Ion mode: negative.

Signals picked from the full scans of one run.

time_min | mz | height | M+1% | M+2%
11.65 | 248.852 | 1.3e1 | - | -
11.67 | 490.756 | 1.9e1 | - | -
11.67 | 310.778 | 1.3e1 | - | -
11.68 | 244.852 | 2.0e1 | - | -
11.68 | 833.496 | 1.5e1 | - | -
11.68 | 496.713 | 1.3e1 | - | -
11.68 | 527.699 | 1.2e1 | - | -
11.68 | 562.688 | 8.8e0 | - | -
11.70 | 318.742 | 1.6e1 | - | -
11.72 | 117.922 | 2.7e1 | - | -
11.73 | 102.958 | 2.1e1 | - | -
11.73 | 201.886 | 1.6e1 | - | -
11.73 | 318.746 | 1.4e1 | - | -
11.73 | 266.141 | 1.4e1 | - | -
11.75 | 112.982 | 1.1e1 | - | -
11.77 | 320.746 | 1.7e1 | - | -
11.77 | 158.935 | 8.1e0 | - | -
11.78 | 262.811 | 2.4e1 | - | -
11.78 | 136.888 | 1.7e1 | - | -
11.78 | 246.850 | 1.6e1 | - | -
11.78 | 317.744 | 1.3e1 | - | -
11.78 | 199.846 | 1.0e1 | - | -
11.78 | 208.861 | 9.1e0 | - | -
11.78 | 180.866 | 7.5e0 | - | -
11.80 | 176.855 | 2.3e1 | - | -
11.80 | 174.889 | 1.8e1 | - | -
11.82 | 218.816 | 1.7e1 | - | -
11.82 | 238.856 | 1.7e1 | - | -
11.82 | 316.852 | 1.1e1 | - | -
11.82 | 217.827 | 9.1e0 | - | -
11.84 | 344.838 | 2.2e1 | - | -
11.84 | 308.772 | 1.6e1 | - | -
11.84 | 184.885 | 1.4e1 | - | -
11.84 | 457.781 | 1.1e1 | - | -
11.85 | 143.894 | 2.7e1 | - | -
11.85 | 305.778 | 2.0e1 | - | -
11.85 | 310.771 | 1.5e1 | - | -
11.85 | 296.792 | 1.4e1 | - | -
11.85 | 158.930 | 1.3e1 | - | -
11.85 | 362.721 | 1.2e1 | - | -
11.85 | 171.875 | 1.2e1 | - | -
11.85 | 199.840 | 6.7e0 | - | -
11.87 | 246.848 | 2.2e1 | - | -
11.87 | 346.829 | 2.1e1 | - | -
11.87 | 118.922 | 1.4e1 | - | -
11.87 | 252.850 | 1.1e1 | - | -
11.87 | 127.926 | 9.1e0 | - | -
11.87 | 129.930 | 7.1e0 | - | -
11.90 | 260.817 | 1.8e1 | - | -
11.90 | 222.822 | 1.6e1 | - | -
11.90 | 490.775 | 1.6e1 | - | -
11.90 | 298.788 | 1.5e1 | - | -
11.90 | 259.809 | 1.0e1 | - | -
11.92 | 216.822 | 1.1e1 | - | -
11.92 | 296.856 | 1.1e1 | - | -
11.92 | 167.967 | 8.1e0 | - | -
11.92 | 490.679 | 7.1e0 | - | -
11.94 | 145.891 | 1.5e1 | - | -
11.94 | 532.709 | 1.3e1 | - | -
11.94 | 564.683 | 1.2e1 | - | -
11.94 | 178.842 | 1.1e1 | - | -
11.95 | 220.821 | 1.6e1 | - | -
11.95 | 430.790 | 1.1e1 | - | -
11.95 | 104.924 | 1.0e1 | - | -
11.97 | 250.854 | 1.2e1 | - | -
11.97 | 219.822 | 9.0e0 | - | -
11.99 | 188.879 | 1.3e1 | - | -
11.99 | 187.876 | 1.2e1 | - | -
11.99 | 182.927 | 9.1e0 | - | -
12.01 | 429.784 | 2.4e1 | - | -
12.01 | 158.933 | 1.9e1 | - | -
12.01 | 238.863 | 1.6e1 | - | -
12.02 | 201.888 | 2.5e1 | - | -
12.02 | 833.485 | 2.0e1 | - | -
12.02 | 320.740 | 1.6e1 | - | -
12.02 | 448.742 | 8.1e0 | - | -
12.02 | 705.534 | 6.1e0 | - | -
12.04 | 190.885 | 2.1e1 | - | -
12.04 | 148.898 | 2.0e1 | - | -
12.04 | 322.748 | 1.4e1 | - | -
12.04 | 533.705 | 1.3e1 | - | -
12.04 | 317.740 | 1.1e1 | - | -
12.04 | 565.681 | 7.1e0 | - | -
12.06 | 202.884 | 3.4e1 | - | -
12.06 | 306.779 | 2.2e1 | - | -
12.06 | 258.811 | 1.2e1 | - | -
12.06 | 271.859 | 7.1e0 | - | -
12.06 | 421.765 | 5.1e0 | - | -
12.07 | 344.839 | 2.8e1 | - | -
12.07 | 340.848 | 2.8e1 | - | -
12.07 | 418.783 | 2.0e1 | - | -
12.07 | 180.859 | 1.5e1 | - | -
12.07 | 526.672 | 1.3e1 | - | -
12.07 | 531.717 | 1.2e1 | - | -
12.07 | 189.846 | 1.0e1 | - | -
12.07 | 123.968 | 8.1e0 | - | -
12.07 | 129.923 | 7.1e0 | - | -
12.09 | 117.923 | 2.6e1 | - | -
12.09 | 318.746 | 1.2e1 | - | -
12.09 | 136.885 | 9.1e0 | - | -
